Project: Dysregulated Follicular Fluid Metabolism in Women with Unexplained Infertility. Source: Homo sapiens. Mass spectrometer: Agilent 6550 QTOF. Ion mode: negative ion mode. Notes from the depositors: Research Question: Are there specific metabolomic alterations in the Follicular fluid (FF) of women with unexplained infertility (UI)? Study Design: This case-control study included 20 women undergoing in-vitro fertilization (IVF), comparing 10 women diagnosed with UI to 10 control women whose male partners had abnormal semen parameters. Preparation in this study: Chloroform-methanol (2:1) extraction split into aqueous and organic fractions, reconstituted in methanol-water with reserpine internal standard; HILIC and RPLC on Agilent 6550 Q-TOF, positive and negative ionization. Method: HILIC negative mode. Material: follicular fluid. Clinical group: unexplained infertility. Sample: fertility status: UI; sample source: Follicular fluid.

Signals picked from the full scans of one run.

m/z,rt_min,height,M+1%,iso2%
260.7868,0.20,3.0e2,-,-
140.9184,0.24,6.6e2,-,-
279.8580,0.25,3.6e2,-,-
131.8903,0.25,3.5e2,-,-
135.9012,0.27,5.8e2,-,-
127.0053,0.27,3.2e2,-,-
150.8868,0.32,4.3e2,-,-
111.0087,0.32,3.6e2,-,-
225.8967,0.32,3.1e2,-,-
180.9726,0.34,8.8e2,-,-
312.8825,0.34,4.4e2,-,-
183.9134,0.35,3.8e2,-,-
256.9539,0.37,5.8e2,-,-
186.8724,0.39,5.9e2,-,-
610.0632,0.39,3.3e2,-,-
210.9497,0.42,8.2e2,-,-
147.0291,0.42,6.0e2,-,-
124.8875,0.42,5.6e2,-,-
112.9050,0.44,4.0e2,-,-
134.8940,0.45,6.1e2,-,-
222.8455,0.45,4.0e2,-,-
267.8483,0.45,3.7e2,-,-
150.9829,0.45,2.9e2,-,-
132.9952,0.50,8.5e2,-,-
314.8781,0.50,3.4e2,-,-
208.8658,0.50,2.9e2,-,-
248.9734,0.52,5.0e2,-,-
317.8307,0.54,4.3e2,-,-
255.2338,0.55,4.9e2,-,-
196.9421,0.60,6.1e2,-,-
230.9549,0.60,5.8e2,-,-
121.0284,0.60,3.4e2,-,-
720.3589,0.75,1.1e3,-,-
222.0487,0.82,8.4e2,-,-
259.0736,1.02,9.7e2,-,-
507.0419,1.40,1.2e3,-,-
148.9492,1.40,8.9e2,-,-
429.0276,1.47,8.4e2,-,-
678.9254,1.56,1.1e3,-,-
504.0264,1.56,1.1e3,-,-
